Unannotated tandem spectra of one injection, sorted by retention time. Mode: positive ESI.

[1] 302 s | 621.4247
strong (>30%): 177.014 249.182 328.995 359.342 385.717 437.189 448.885 507.123 540.350 542.305 545.968 546.661 548.319 549.060 566.389 619.404
medium (5-30%): 300.121 341.692 413.742 435.322 463.156 585.249

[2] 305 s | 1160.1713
strong (>30%): 239.161 943.980
medium (5-30%): 75.034 107.983 135.006 169.820 240.152 241.072 241.100 375.147 394.198 580.727 593.124 725.120 731.732 815.797 824.472 831.688 874.855 887.638 944.062 980.162

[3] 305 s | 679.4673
strong (>30%): 254.864 256.904 292.955 309.138 311.136 355.189 360.104 391.854 399.185 426.741 452.379 453.777 467.832 474.941 531.133 535.306 550.143 565.902 603.429 639.521 671.979 677.365

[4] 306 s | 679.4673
strong (>30%): 679.462
medium (5-30%): 123.012 154.899 198.097 256.171 308.859 357.161 425.931 440.216 454.987 461.018 479.293 495.240 496.823 522.750 524.776 573.803 598.404 601.812 609.144 669.531 677.444

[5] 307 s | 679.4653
strong (>30%): 679.459
medium (5-30%): 273.178
weak (<5%): 128.956 145.049 195.982 218.897 223.991 237.102 252.863 257.128 282.851 312.198 390.237 395.670 435.813 529.227 552.349 554.802 574.108 611.007 673.296 677.765

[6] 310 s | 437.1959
strong (>30%): 437.190
medium (5-30%): 121.099 139.957 158.998 187.031 196.116 202.100 206.916 217.051 221.010 239.101 257.897 262.940 291.036 302.158 325.851 352.919 369.134 382.055 420.187 430.820 435.227

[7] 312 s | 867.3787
strong (>30%): 453.168 454.169
medium (5-30%): 455.169
weak (<5%): 136.088 187.156 200.953 205.963 209.138 215.985 223.869 243.752 284.963 303.943 307.346 310.217 366.013 414.337 437.193 445.421 501.812 529.112 571.198

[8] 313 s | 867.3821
strong (>30%): 453.167 454.167
medium (5-30%): 346.088 437.191 455.164
weak (<5%): 132.994 207.102 209.230 302.280 311.962 332.172 344.760 365.305 377.235 381.841 399.149 437.293 438.196 446.409 518.830 567.759 713.302

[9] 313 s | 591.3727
strong (>30%): 545.363 591.373
medium (5-30%): 88.996 136.992 155.058 256.891 265.061 270.183 284.772 322.397 332.009 359.247 371.236 372.161 376.049 377.204 412.261 445.262 487.319 503.294 546.347 589.267

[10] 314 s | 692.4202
strong (>30%): 437.192
medium (5-30%): 125.842 135.008 161.090 219.062 277.259 388.109 389.895 401.989 402.808 409.252 410.308 411.179 418.162 435.917 437.236 455.186 456.227 471.192 483.314 544.309 552.952

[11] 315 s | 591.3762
strong (>30%): 155.065 184.108 270.271 277.106 375.092 393.215 503.329 545.352 591.368
medium (5-30%): 202.933 244.072 247.195 255.157 310.894 333.236 361.030 398.211 406.013 426.843 512.763 546.387 547.354

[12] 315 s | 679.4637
strong (>30%): 186.949 249.107 260.104 273.991 276.960 307.192 311.249 325.721 341.946 358.833 371.911 375.239 424.220 437.173 438.197 459.792 518.113 521.140 597.975 655.066 677.448 677.459

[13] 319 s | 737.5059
strong (>30%): 737.502
medium (5-30%): 176.905 240.032 258.963 295.156 295.231 319.833 337.109 378.845 380.881 429.195 445.485 473.953 509.906 510.841 556.008 596.925 623.055 633.501 644.691 671.721 674.882

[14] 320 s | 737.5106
strong (>30%): 129.991 237.114 273.174 325.819 329.238 336.926 341.255 345.204 407.169 424.978 444.242 446.127 497.999 499.266 503.321 538.788 539.190 546.266 621.768 651.302 669.690 700.376

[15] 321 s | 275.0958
strong (>30%): 201.047
medium (5-30%): 73.944 79.017 107.052 107.898 140.110 161.096 180.941 194.849 196.082 202.044 216.940 219.057 222.973 230.952 232.181 254.079 264.119 264.896
weak (<5%): 201.117

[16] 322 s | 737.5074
strong (>30%): 737.501
weak (<5%): 109.994 114.056 119.088 135.003 187.113 193.942 236.933 238.136 276.126 342.966 345.655 367.225 392.860 429.929 431.883 437.185 439.189 504.818 535.863 552.755 585.938

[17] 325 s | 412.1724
strong (>30%): 119.087 133.063 135.084 222.077 254.877 296.903 302.966 341.244 359.256
medium (5-30%): 107.087 138.113 161.139 203.052 220.109 225.110 226.162 235.081 236.092 263.121 295.187 296.879 351.176

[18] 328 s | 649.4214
strong (>30%): 253.864 264.261 271.149 291.131 323.230 333.003 353.335 367.084 419.095 419.833 433.087 437.206 441.871 449.062 476.582 487.361 507.065 522.854 545.271 547.378 603.399 605.436

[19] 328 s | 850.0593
strong (>30%): 376.671 437.189 438.192 808.011
medium (5-30%): 236.958 293.882 337.109 364.864 431.246 437.085 439.204 457.401 481.051 522.731 554.727 587.755 629.330 655.968 700.961 752.001 808.956 809.018

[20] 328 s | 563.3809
strong (>30%): 133.840 224.900 225.050 250.170 265.119 266.076 284.124 298.967 307.192 322.090 393.136 396.335 406.828 428.856 463.204 495.059 518.345 563.374
medium (5-30%): 250.148 324.032 357.055 521.840

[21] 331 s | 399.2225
strong (>30%): 201.046
medium (5-30%): 95.001 103.951 139.880 148.041 156.994 166.016 171.093 202.046 219.056 219.162 220.064 221.072 243.051 245.050 258.880 273.849 298.372 302.169 311.193 333.861 355.211

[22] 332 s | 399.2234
strong (>30%): 201.047 202.046 219.057 243.060
medium (5-30%): 105.034 135.006 152.120 157.173 160.082 187.067 197.104 202.112 205.812 206.109 212.937 220.062 222.127 238.118 273.958 334.258 380.357 396.228

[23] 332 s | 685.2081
strong (>30%): 354.098
medium (5-30%): 129.989 297.016 298.063 299.132 300.026 319.007 351.187 353.144 353.320 355.102 355.249 356.091 357.315 372.104 373.206 449.143 462.074 496.969 653.509 672.176 681.906

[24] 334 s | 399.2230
strong (>30%): 201.047 219.057 243.054
medium (5-30%): 51.927 102.982 111.053 133.063 145.022 158.169 202.053 203.058 217.069 220.059 220.794 242.065 244.055 262.153 267.107 283.263 325.162 330.108 382.312

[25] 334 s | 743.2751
strong (>30%): 263.118 267.114 295.108 372.138
medium (5-30%): 264.123 268.115 296.112 373.141 374.137
weak (<5%): 235.086 236.089 239.117 262.110 265.127 277.096 279.109 371.128

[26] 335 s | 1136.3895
strong (>30%): 394.119
medium (5-30%): 395.121 412.126
weak (<5%): 372.136 396.117 413.139 799.224

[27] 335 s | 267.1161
strong (>30%): 125.871 131.014 133.065 135.921 149.033 156.026 158.031 165.042 170.009 180.083 181.088 186.053 188.012 197.020 202.029 207.090 234.079 235.085 236.096 237.099 261.106 263.117

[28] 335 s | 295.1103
strong (>30%): 106.068 118.061 141.076 167.074 170.108 184.108 188.113 189.045 192.087 193.089 194.079 195.052 196.111 210.068 211.130 212.110 224.108 231.799 238.120 239.084 239.118 267.116

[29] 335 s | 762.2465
strong (>30%): 394.120
medium (5-30%): 263.112 267.108 371.129 372.135 395.120 412.129
weak (<5%): 214.228 255.888 263.138 264.120 300.097 373.147 390.287 390.795 393.708 400.128 413.132 443.097 443.969 577.188 586.656

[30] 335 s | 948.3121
strong (>30%): 372.136 373.138 394.117
medium (5-30%): 264.116 304.349 323.144 333.112 349.815 355.111 371.120 395.128 401.056 412.133 523.068 577.678 578.690 585.610 586.130 586.188 586.678 668.249 799.242

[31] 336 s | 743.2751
strong (>30%): 263.118 267.114 295.109 372.135
medium (5-30%): 235.085 236.091 239.114 240.152 261.102 264.123 268.113 296.113 371.129 373.144 374.141
weak (<5%): 223.128 240.130 269.081 329.097 337.785 372.053 458.107

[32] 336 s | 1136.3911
strong (>30%): 394.120 395.120
medium (5-30%): 132.985 288.908 311.122 327.941 332.952 382.697 390.001 394.056 396.112 415.168 420.803 541.239 599.509 679.828 723.068 799.203 856.470 881.321 943.419 1116.145

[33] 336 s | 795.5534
strong (>30%): 199.986 217.081 259.107 282.054 305.162 321.147 323.210 360.864 394.115 395.123 421.189 421.228 422.185 449.750 455.139 472.108 549.550 596.633 697.881 727.264 732.879 793.513

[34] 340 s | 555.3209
strong (>30%): 233.091 289.152
medium (5-30%): 120.965 124.953 165.086 177.028 243.137 246.916 268.869 287.135 287.179 290.147 291.135 300.179 316.191 321.775 323.226 334.847 337.098 337.851 339.984 553.312

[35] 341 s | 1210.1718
strong (>30%): 289.155
medium (5-30%): 177.022 191.153 193.076 227.276 233.090 272.967 289.280 290.160 291.152 307.161 361.340 367.877 410.324 517.932 523.145 624.063 650.850 943.993 954.013 980.075 998.064

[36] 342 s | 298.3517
strong (>30%): 95.088 145.080 148.051 150.998 158.194 158.923 213.105 228.165 296.241
medium (5-30%): 169.081

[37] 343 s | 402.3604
strong (>30%): 283.263 284.262
medium (5-30%): 103.052 123.125 156.038 172.110 177.112 181.080 188.217 208.885 217.087 226.156 236.025 236.153 237.084 284.205 285.276 314.184 319.039 357.003 395.650 402.357

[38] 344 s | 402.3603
strong (>30%): 140.063 283.264
medium (5-30%): 154.019 160.820 162.981 165.068 167.074 185.158 199.140 215.039 237.099 254.152 255.156 265.194 283.203 284.255 284.264 285.271 286.889 297.280 316.836 393.484

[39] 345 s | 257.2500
strong (>30%): 57.047 116.935 127.961 128.956 144.083 156.084 162.080 170.102 171.102 183.852 184.116 186.036 187.135 189.073 198.111 199.129 216.943
medium (5-30%): 101.952 158.096 172.108 173.114 211.111

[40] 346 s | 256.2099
strong (>30%): 171.104 184.118 256.208
medium (5-30%): 71.071 105.884 111.131 143.096 156.083 157.082 158.101 170.089 170.103 172.108 173.098 176.157 185.125 186.123 189.073 203.018 212.147 217.028 241.128

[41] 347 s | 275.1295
strong (>30%): 53.013 127.008 127.112 128.881 133.063 142.118 167.916 172.039 184.044 196.105 199.079 201.046 202.041 213.120 234.965
medium (5-30%): 132.082 171.114 197.079 214.083 219.059 220.056 259.136

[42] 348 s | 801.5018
strong (>30%): 601.876 801.494
medium (5-30%): 243.936 253.081 257.013 283.012 337.106 390.308 414.261 417.312 423.155 446.927 461.056 464.267 471.124 479.245 510.473 523.296 562.744 582.364 641.007 701.398

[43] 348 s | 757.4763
strong (>30%): 757.467
medium (5-30%): 128.042 185.112 235.126 243.112 331.161 335.930 365.180 407.175 443.349 467.265 480.248 480.292 486.817 526.771 537.067 551.344 627.145 708.474 731.797 735.414 754.066

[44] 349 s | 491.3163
strong (>30%): 257.150 276.168
medium (5-30%): 64.954 80.027 153.044 179.104 183.839 233.077 235.166 258.145 259.126 271.057 275.155 281.156 342.123 358.935 361.193 369.142 383.133 384.256 437.186 459.169

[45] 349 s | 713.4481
strong (>30%): 713.440
medium (5-30%): 118.004 155.073 199.095 202.213 214.118 249.186 263.915 266.976 269.212 300.179 315.176 358.821 395.464 408.942 446.094 492.829 498.243 511.552 544.128 641.362 711.401

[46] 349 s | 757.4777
strong (>30%): 107.991 161.131 173.143 201.077 243.022 300.856 307.838 317.207 318.964 324.874 399.101 408.174 438.889 440.913 444.876 459.689 479.175 522.140 536.177 556.134 611.085 755.323

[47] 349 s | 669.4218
strong (>30%): 669.416
medium (5-30%): 142.054 155.068 170.100 187.096 188.067 189.075 287.138 308.991 310.063 331.161 331.197 341.078 342.016 375.833 379.019 383.780 407.177 422.181 445.749 462.172 667.070

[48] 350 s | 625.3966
strong (>30%): 625.388
medium (5-30%): 57.956 134.969 143.075 155.063 159.943 215.942 243.123 284.977 286.841 288.141 294.920 307.153 331.226 332.230 412.100 457.065 480.745 534.850 571.222 604.300 623.407

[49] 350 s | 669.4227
strong (>30%): 98.980 155.075 204.988 215.091 217.269 225.148 257.080 260.127 272.159 329.125 331.170 350.896 383.223 385.244 386.192 392.308 419.209 421.241 424.167 435.221 470.186 629.175

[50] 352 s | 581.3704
strong (>30%): 581.365
medium (5-30%): 114.034 127.044 142.066 155.064 171.062 200.093 215.098 235.789 283.196 287.165 297.177 299.164 334.170 347.176 359.840 369.191 375.202 471.711 531.794 552.891 568.708

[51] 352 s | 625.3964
strong (>30%): 625.391
medium (5-30%): 148.077 171.062 184.068 231.918 303.135 309.128 325.208 338.272 339.258 341.177 345.996 350.900 377.053 378.132 384.147 389.353 421.151 424.819 443.219 468.789 622.379

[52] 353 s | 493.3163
strong (>30%): 493.312
medium (5-30%): 113.019 119.071 127.035 142.059 155.074 183.094 183.968 221.896 236.992 287.138 293.895 297.146 312.025 357.281 365.131 379.868 381.188 393.053 422.220 430.131 446.169

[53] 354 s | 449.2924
strong (>30%): 449.287
medium (5-30%): 131.089 174.878 199.098 200.144 214.057 243.054 258.016 272.994 275.905 290.232 291.981 302.007 317.970 331.176 337.153 342.248 351.120 383.134 403.251 405.159 419.201

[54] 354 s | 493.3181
strong (>30%): 139.113 140.906 192.901 345.955 351.120 437.194 493.312
medium (5-30%): 123.072 158.931 208.887 238.025 266.151 288.148 290.955 385.143 402.760 407.206 424.946 427.168 445.229 489.834 491.408

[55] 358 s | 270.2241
strong (>30%): 67.052 170.095 171.106 184.111 211.146 270.223
medium (5-30%): 122.952 138.958 146.007 156.080 156.977 167.066 172.110 172.993 174.084 192.857 196.121 204.063 222.834 223.119 244.271 255.092

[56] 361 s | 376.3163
strong (>30%): 102.087 123.120 124.127 149.060 165.071 239.868 302.189 311.293 327.218
medium (5-30%): 97.039 128.103 143.991 184.163 226.087 249.117 259.851 284.175 288.141 304.370 312.282 368.368 369.349

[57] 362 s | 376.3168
strong (>30%): 102.093 238.883 274.116 302.205 311.293 368.338 369.354
medium (5-30%): 79.890 109.105 122.102 123.114 134.098 157.077 175.033 202.112 274.192 312.303 320.000 321.140 334.036 363.190 368.825

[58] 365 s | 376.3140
strong (>30%): 102.091 123.121 145.053 171.062 196.110 216.961 239.116 243.047 261.068 311.288 332.226 368.360
medium (5-30%): 144.168 153.939 217.101 242.062 272.159 311.245 312.303 369.846 370.795 376.312

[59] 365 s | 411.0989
strong (>30%): 208.115 222.899 235.087 236.097 246.119 261.101 263.115 267.111 268.083 295.103
medium (5-30%): 176.030 207.099 208.086 212.098 222.075 234.122 245.218 249.096 258.159 262.112 265.119 405.272

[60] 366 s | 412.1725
strong (>30%): 235.085 262.110 263.115 264.126 267.076 267.113 294.099 295.103
medium (5-30%): 128.951 156.920 180.083 183.094 188.059 192.054 206.078 218.100 221.108 234.076 264.009 266.128 276.136 296.129

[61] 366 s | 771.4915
strong (>30%): 771.485
medium (5-30%): 129.053 167.061 199.092 200.093 288.857 289.128 362.185 393.400 396.906 399.169 419.233 434.152 476.930 507.280 535.099 581.303 586.757 638.993 685.361 687.395 745.879

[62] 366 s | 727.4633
strong (>30%): 727.458
medium (5-30%): 51.006 130.991 135.006 171.056 176.107 229.119 259.120 260.949 271.152 281.103 287.146 383.149 440.099 449.235 450.304 472.970 484.501 589.532 623.676 641.351 697.866

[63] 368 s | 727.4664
strong (>30%): 727.458
medium (5-30%): 188.067 199.093 207.956 218.070 230.109 242.864 247.276 277.004 319.153 383.149 449.231 460.142 485.794 506.917 508.612 551.811 563.688 597.193 641.352 643.307 672.387

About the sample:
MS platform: maXis
Extract: methanol
Run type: standard
Dose: 10 µM
Study: NIH Pharmacologically Active Library
